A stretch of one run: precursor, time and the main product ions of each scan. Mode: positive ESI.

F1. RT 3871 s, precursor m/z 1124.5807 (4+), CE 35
strong (>30%): 1535.4939
medium (5-30%): 600.3920 656.4725 657.3213 705.5342 713.6142 714.4594 870.4032 1023.8960 1378.6700 1379.4832 1427.5388 1428.5028 1534.0781 1534.8782 1591.2921
weak (<5%): 633.5889 647.7732 869.2311 871.1285 1426.6378 1592.2855 1593.2861

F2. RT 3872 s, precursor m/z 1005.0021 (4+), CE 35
strong (>30%): 760.3439 781.2218 797.2191 827.3947 843.3325 868.3579 905.3704 914.8936 915.8861 929.0378 930.2119 948.2080 961.3022 980.4641 987.4221 1079.0625 1092.4852 1129.6315 1131.1339 1142.4854 1177.8538 1384.7755
medium (5-30%): 367.1624 519.1609 697.3511 698.7360 705.3456 1215.8696

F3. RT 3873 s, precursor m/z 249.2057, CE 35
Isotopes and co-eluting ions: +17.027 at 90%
strong (>30%): 114.9059 172.9782
medium (5-30%): 116.8880 174.8558 231.0887
weak (<5%): 101.0416 203.2153 205.0641

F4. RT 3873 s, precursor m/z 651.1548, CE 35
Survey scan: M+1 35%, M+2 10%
strong (>30%): 271.0530 272.0548 520.1633
medium (5-30%): 433.2244 519.0035 565.9721 634.2309
weak (<5%): 564.9544

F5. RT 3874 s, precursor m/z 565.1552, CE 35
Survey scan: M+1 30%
strong (>30%): 271.0562 433.0918
weak (<5%): 547.2103

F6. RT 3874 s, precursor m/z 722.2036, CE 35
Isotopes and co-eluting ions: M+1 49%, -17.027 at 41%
strong (>30%): 540.9852
medium (5-30%): 227.1574 456.3946 704.0741
weak (<5%): 574.1070

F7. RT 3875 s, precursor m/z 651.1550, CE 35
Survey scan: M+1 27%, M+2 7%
strong (>30%): 271.0938 272.1414 520.2216
medium (5-30%): 434.1252 519.2778 566.2813 634.2937
weak (<5%): 404.2659 433.1956 475.2997 476.1418 565.3196

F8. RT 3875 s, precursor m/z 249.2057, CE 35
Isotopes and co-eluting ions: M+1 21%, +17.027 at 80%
strong (>30%): 172.9535
medium (5-30%): 101.0349 114.9380 116.8934 174.8754 231.1209
weak (<5%): 205.0104 221.0493

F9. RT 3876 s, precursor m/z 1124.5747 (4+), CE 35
strong (>30%): 714.5945 1024.2561 1379.4308 1535.5280 1536.3125
medium (5-30%): 600.5757 642.3517 648.4170 657.0746 657.9396 706.1702 713.5663 715.7007 870.2676 871.2147 1025.1206 1062.5698 1100.4464 1380.3690 1427.1218 1427.8877 1534.8341 1537.0377 1591.9910 1592.8480
weak (<5%): 471.3511 856.8815 1012.8186

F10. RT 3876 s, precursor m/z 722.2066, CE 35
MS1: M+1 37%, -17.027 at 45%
strong (>30%): 541.0452
medium (5-30%): 703.4155
weak (<5%): 273.2932 349.0869 402.9442 433.0533 434.9183 531.2592 587.2716 588.2685 621.2784 678.4814 689.2632 691.9132

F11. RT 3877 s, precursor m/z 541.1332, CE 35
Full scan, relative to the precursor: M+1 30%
strong (>30%): 230.9819 255.1767 273.0990 376.9346 523.2029
medium (5-30%): 185.1351 187.1031 213.0412 227.2105 229.0407 357.0395 383.2373 483.2785 517.5932 522.2667
weak (<5%): 164.8899 173.0795 192.9965 265.0618 315.2681 341.1180 359.2719 403.1229 411.1147 467.5345 481.3732 495.5793 497.2599

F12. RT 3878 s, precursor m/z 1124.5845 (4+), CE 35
strong (>30%): 714.1140 1535.0195 1535.9058
medium (5-30%): 600.0759 656.4061 657.2664 704.6168 715.0271 870.4169 1023.9407 1379.4440 1380.4851 1427.8401 1536.8795
weak (<5%): 591.0824 648.6503 705.2883 712.8716 920.8582 1062.3361 1313.6331 1430.3492 1503.0581 1537.5468 1649.2017

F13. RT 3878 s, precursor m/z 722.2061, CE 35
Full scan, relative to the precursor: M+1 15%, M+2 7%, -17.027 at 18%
strong (>30%): 541.0925
medium (5-30%): 690.4067 703.9146
weak (<5%): 401.2070 547.4854

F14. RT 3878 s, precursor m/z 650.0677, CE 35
strong (>30%): 287.1261 401.3932 435.3172 490.3375 495.2416 501.2728 519.3607 525.6609 534.9090 562.5185 575.3200 590.2261 605.5539 614.0441 617.0992 631.1481 632.0750
medium (5-30%): 247.1228 263.2771 343.0967 349.1761 427.0875 516.9052 520.1986 568.0594 578.4432 592.0563 606.9568

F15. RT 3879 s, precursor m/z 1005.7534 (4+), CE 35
strong (>30%): 903.2104 1080.5012 1081.5676 1142.2769 1200.6050 1228.4890 1486.5724
medium (5-30%): 359.2536 737.7157 767.3935 777.5088 783.0056 805.5959 814.4308 818.7214 843.2620 869.2488 969.3877 985.6759 986.7810 987.7225 1063.3528 1082.8413 1130.6804 1199.5659 1372.4301 1464.4742 1938.7126

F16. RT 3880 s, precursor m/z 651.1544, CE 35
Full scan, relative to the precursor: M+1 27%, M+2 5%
strong (>30%): 270.9928 519.0621
medium (5-30%): 565.1105
weak (<5%): 433.0626

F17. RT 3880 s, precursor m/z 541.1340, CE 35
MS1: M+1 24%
strong (>30%): 231.1396 255.1422 273.0406 377.1070 523.3521
medium (5-30%): 183.0084 187.0629 211.1679 213.0641 229.0098 291.0776 292.8983 315.2111 340.9446 353.0521 359.0814 379.4469 383.3768 390.7629 397.4122 467.3761 471.5151 479.3272 481.0930 483.1537 497.1047 505.3207 522.6644

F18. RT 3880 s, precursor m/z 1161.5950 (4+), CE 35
strong (>30%): 837.2222 887.3859 937.2823 972.8298 1349.4166 1350.1697 1385.0066 1385.8289 1435.4012 1485.2780
medium (5-30%): 723.6471 735.2466 780.0559 830.3578 923.5771 938.1361 973.8162 974.5864 1007.8309 1057.8687 1348.6256 1351.1246 1436.2941 1486.3588 1542.7377 1543.9114 1599.2748 1599.9844

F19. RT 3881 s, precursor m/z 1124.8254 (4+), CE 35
strong (>30%): 1535.5936 1536.5477
medium (5-30%): 600.2646 656.6548 657.4611 713.5781 714.4183 1024.2333 1379.3882 1427.8658 1534.6740 1592.6902
weak (<5%): 542.8864 704.8309 705.5056 715.1571 1025.0820 1061.8025 1201.0277 1428.8445

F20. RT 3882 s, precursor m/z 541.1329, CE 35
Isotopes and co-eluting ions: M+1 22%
strong (>30%): 231.1107 255.1067 272.9595 377.0454 523.0442
medium (5-30%): 164.8181 185.0625 187.1190 211.0148 213.1458 229.1809 237.1475 292.9584 341.2459 359.1183 364.9424 379.0651 393.4333 405.4000 437.1321 439.1066 453.2975 467.3248 481.1121 483.5839 497.3314 513.0775 523.8613

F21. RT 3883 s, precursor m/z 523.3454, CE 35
strong (>30%): 419.1791 446.2001 463.3029 472.1546 490.2465 499.2181 505.1132 505.7733
medium (5-30%): 272.7204 297.2623 335.0869 337.2830 365.3628 367.3787 393.0339 402.4722 409.2319 424.8101 429.3865 453.1363 464.1097 465.2098 473.2361 477.5355 479.2682 481.2158 487.3684 513.9549

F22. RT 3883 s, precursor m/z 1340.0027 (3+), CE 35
strong (>30%): 1371.1150 1478.0499 1478.7145 1621.2576 1622.0892 1634.5115
medium (5-30%): 776.6277 777.3380 1079.2874 1081.0403 1130.4053 1131.0482 1214.9637 1228.8336 1370.0730 1372.0479 1383.6058 1384.5720 1421.0221 1434.2682 1477.4313 1479.3556 1490.8109 1491.8005 1620.5416 1626.3566 1635.3473 1753.5702

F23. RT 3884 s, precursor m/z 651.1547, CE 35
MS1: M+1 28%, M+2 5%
strong (>30%): 271.0150 519.1026
weak (<5%): 433.0851 565.2361

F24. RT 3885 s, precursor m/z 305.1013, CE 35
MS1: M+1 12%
strong (>30%): 202.9983

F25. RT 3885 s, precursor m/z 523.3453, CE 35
strong (>30%): 309.1537 455.0833 490.2375 499.1409 505.2820
medium (5-30%): 177.1175 249.0484 283.1583 314.0267 341.1706 353.3096 358.0467 398.1255 402.8568 419.2584 422.4550 429.2487 435.3557 446.2918 463.4539 465.4741 472.4638 473.1932 486.9973 495.1404 500.4309 506.4203 517.0658

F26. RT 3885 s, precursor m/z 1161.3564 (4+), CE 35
strong (>30%): 837.2129 887.1334 937.3645 973.3295 1349.4498 1350.2821 1435.6608
medium (5-30%): 723.5347 771.3852 780.5325 786.0950 863.7258 874.0798 878.7151 887.9052 916.1895 923.9015 929.3455 999.5757 1351.1144 1385.7808 1386.7590 1436.3291 1436.9980 1484.6383 1485.4572 1486.4574 1540.7715

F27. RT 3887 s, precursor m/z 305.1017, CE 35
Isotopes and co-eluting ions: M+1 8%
strong (>30%): 202.9706

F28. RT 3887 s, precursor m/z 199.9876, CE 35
strong (>30%): 158.9559
medium (5-30%): 182.0644

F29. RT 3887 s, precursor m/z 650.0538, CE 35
strong (>30%): 283.2992 499.4868 583.4212 589.2542 603.4203 604.9665 613.6895 617.4246 622.7919 631.2941
medium (5-30%): 271.1234 276.9053 327.0607 342.3700 363.2523 369.1237 388.1296 399.1528 415.3558 461.3621 473.9777 481.1871 491.4825 494.7584 572.3962 577.5339 579.2596 614.2926

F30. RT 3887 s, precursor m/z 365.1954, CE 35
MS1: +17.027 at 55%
strong (>30%): 347.0168
medium (5-30%): 182.9951 193.0827 202.9255 223.1079 237.0550 249.0218 261.2808 291.3074 303.2060 305.2157 307.1799 310.1232 318.9909 321.2699 329.2736 337.1032 338.0939 348.3385 349.3789 356.2459
weak (<5%): 227.1198 263.2679 275.1467 277.0486 324.1482 330.3453 331.1246

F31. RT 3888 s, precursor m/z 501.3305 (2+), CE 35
strong (>30%): 428.2947 446.2859 472.3912 483.3643 490.3250 516.3797 517.1054 534.4035 560.3359 578.3869 604.3740 648.4281
medium (5-30%): 147.1826 236.8946 265.0023 370.6059 402.3256 429.3139 441.1326 442.1591 457.3858 459.9536 465.2072 473.1429 484.3062 491.3435 492.2521 587.3015

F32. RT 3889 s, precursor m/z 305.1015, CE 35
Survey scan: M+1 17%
strong (>30%): 203.0137

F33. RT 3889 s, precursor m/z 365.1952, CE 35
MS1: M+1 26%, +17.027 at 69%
strong (>30%): 347.1040
medium (5-30%): 184.9778 291.0644 324.2375 337.2715
weak (<5%): 159.1072 177.1715 203.1475 209.1425 219.1943 267.0597 273.1356 276.8816 281.1553 302.3069 311.2660

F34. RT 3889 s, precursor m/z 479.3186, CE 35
strong (>30%): 147.0521 402.3405 428.3324 446.1934 455.2963 461.1418
medium (5-30%): 190.8615 218.9993 221.0315 251.0207 271.3145 277.0246 288.7839 309.2167 322.8678 354.0512 358.3672 367.0772 384.3869 405.3833 411.0885 419.1678 425.0286 429.3181 445.0778 447.1624 462.1724 467.2741

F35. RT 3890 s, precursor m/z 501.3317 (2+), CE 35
strong (>30%): 428.3600 483.1817 490.2626 534.2061 560.2414 604.2403
medium (5-30%): 177.1306 265.0881 271.2210 311.2677 341.2753 369.2512 371.4734 385.2200 402.4713 411.1353 445.7191 446.4040 454.9003 472.2448 473.2794 484.2628 516.2984 517.4134 561.1977 578.0921 579.4559 648.4078

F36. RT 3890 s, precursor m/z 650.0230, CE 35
strong (>30%): 302.1207 401.1778 402.1072 407.2547 474.9921 483.1483 577.1240 587.3386 592.5633 597.4907 603.5132 605.5453 606.3661 618.1750 631.2260 632.5049
medium (5-30%): 246.0381 257.0359 271.3173 300.3201 423.4169 425.3391 479.1746 557.3685 590.9467 595.9223 609.0869 621.4321

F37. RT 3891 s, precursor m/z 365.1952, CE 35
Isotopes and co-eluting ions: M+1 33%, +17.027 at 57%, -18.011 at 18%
strong (>30%): 347.0948
medium (5-30%): 202.9302 239.1632 307.0476 323.2083 337.0845 348.0478
weak (<5%): 147.0369 211.1710 221.2721 319.3155 321.0446

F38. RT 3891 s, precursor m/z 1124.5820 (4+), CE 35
strong (>30%): 714.2660 1023.9270 1534.9197 1535.8002
medium (5-30%): 590.3385 656.5311 657.4125 699.8505 705.0276 713.6084 1022.9482 1379.4431 1427.4845 1536.9193 1591.6439 1649.2299
weak (<5%): 591.3346 618.3076 639.6476 680.8889 870.0288 871.0537 934.7673 968.7153 1085.1705 1313.4304 1592.7543

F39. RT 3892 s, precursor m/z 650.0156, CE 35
strong (>30%): 271.1031 617.4114 631.1031
medium (5-30%): 222.8960 321.7068 361.3141 373.3646 399.4178 401.2951 428.2674 443.3236 459.4142 505.2081 509.4718 517.2881 519.3173 540.7308 544.3871 551.3908 557.2814 587.3493 588.1403 589.1750 600.6288 606.0903 616.2908 632.1885 635.5227

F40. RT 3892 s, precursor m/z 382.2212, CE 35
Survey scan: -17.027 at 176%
strong (>30%): 363.2088 364.2444 365.1141
medium (5-30%): 198.1621 265.0090 270.3130 280.0654 285.2749 293.2327 322.2555 338.0646 346.3366 347.2039 348.3333 352.2527 355.3722 359.7901 378.1385
weak (<5%): 186.1361 189.9890 217.9555 286.7171 297.0557 303.2333 315.1385 335.2328 336.1764 340.7161

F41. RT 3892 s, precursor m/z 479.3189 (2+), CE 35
strong (>30%): 375.2847 402.2608 446.3842 455.2857 461.3282 490.3658 516.3499 517.2755 534.1401 560.3765 578.3668 604.3782
medium (5-30%): 172.9536 177.1817 221.1409 317.1322 358.2080 367.2132 384.1913 391.2925 421.3682 428.3070 429.3575 435.5414 443.7250 499.4280 534.7619 543.2132

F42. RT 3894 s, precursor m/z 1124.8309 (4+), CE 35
strong (>30%): 714.0521 1023.9829 1534.7634 1535.4604
medium (5-30%): 534.2457 600.9456 648.2196 656.3913 705.4082 713.2783 714.8882 869.9712 1061.4385 1369.1460 1378.7030 1379.5177 1427.4381 1536.2845 1592.1088 1592.9437
weak (<5%): 585.5831 621.4205 764.2244 855.4609 1062.5886 1084.5095 1312.5405 1527.2924

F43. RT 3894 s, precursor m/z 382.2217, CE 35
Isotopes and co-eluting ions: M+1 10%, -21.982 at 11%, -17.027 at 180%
strong (>30%): 189.0096 284.0593 337.2473 338.1319 365.3197 373.1003
medium (5-30%): 116.0508 123.0253 130.9669 140.8723 183.9086 201.1410 214.1234 232.7522 245.1351 251.2778 264.3005 270.9751 275.1743 283.2143 295.9579 298.3445 306.1018 311.2648 325.3620 333.1845 346.1917 353.2012

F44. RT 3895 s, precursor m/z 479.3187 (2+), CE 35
strong (>30%): 446.3268 455.0674 461.2691 490.2222 516.3243 534.3001 560.2177 604.3239
medium (5-30%): 147.0814 173.2373 319.2036 340.4470 375.1666 385.1442 402.2142 407.2367 419.3463 421.3196 428.1239 429.1498 443.3570 459.3654 499.0768 517.2676 535.1566 561.0073 578.4617 648.3921

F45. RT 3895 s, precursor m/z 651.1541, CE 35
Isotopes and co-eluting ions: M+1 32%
strong (>30%): 271.0535 272.0733 520.0902
medium (5-30%): 434.1891 476.1211 519.0611 566.1157
weak (<5%): 565.2994

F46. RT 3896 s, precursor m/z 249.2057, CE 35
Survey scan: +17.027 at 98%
strong (>30%): 114.9172 173.0100
medium (5-30%): 116.9571 174.9809 230.9883
weak (<5%): 193.1394 203.0347 221.0885

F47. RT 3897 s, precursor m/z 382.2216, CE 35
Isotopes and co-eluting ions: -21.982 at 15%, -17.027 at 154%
strong (>30%): 363.4064 364.2730 365.2122
medium (5-30%): 137.0505 185.0725 191.1309 200.1631 209.0703 232.0236 237.2270 238.7350 262.0901 265.1369 275.8837 291.2517 293.1753 294.1985 298.0896 308.3202 318.9574 337.1110 347.1319 351.1053 355.3510 370.2126 372.9852
weak (<5%): 142.1337 207.1869

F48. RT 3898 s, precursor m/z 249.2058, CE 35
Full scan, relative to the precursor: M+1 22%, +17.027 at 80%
strong (>30%): 114.8999 173.0026
medium (5-30%): 100.8721 116.8424 174.8985 231.1149
weak (<5%): 193.0538 203.0412

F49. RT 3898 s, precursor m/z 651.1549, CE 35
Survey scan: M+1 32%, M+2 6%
strong (>30%): 271.0681 272.1211 520.1297
medium (5-30%): 434.1280 519.1071 566.1263
weak (<5%): 476.0999 564.9534 633.5811 634.3442

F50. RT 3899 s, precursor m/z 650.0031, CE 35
strong (>30%): 585.0062 631.2001 632.4150
medium (5-30%): 269.1421 271.0703 289.2421 334.2464 406.2279 427.1478 449.4148 479.3613 483.2700 493.5244 517.1934 535.0652 564.1961 573.6423 574.6705 576.5995 591.3615 592.2180 603.9081 605.4569 606.5671 617.6215 623.7303 628.6880 640.9932

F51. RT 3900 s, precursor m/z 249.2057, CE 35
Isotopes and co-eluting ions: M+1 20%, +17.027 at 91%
strong (>30%): 172.9870
medium (5-30%): 100.9548 116.9028 174.9690 231.0463
weak (<5%): 203.1329 221.0515

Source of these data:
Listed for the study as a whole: Petroselinum crispum, blank sample
Acquired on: LTQ-FT (Thermo Fisher Scientific)
Sample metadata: treatment: greenhouse grown, 15N labeled; organism: Petroselinum crispum; tissue: shoot
Dataset: LC-MS analysis of parsley
Accession: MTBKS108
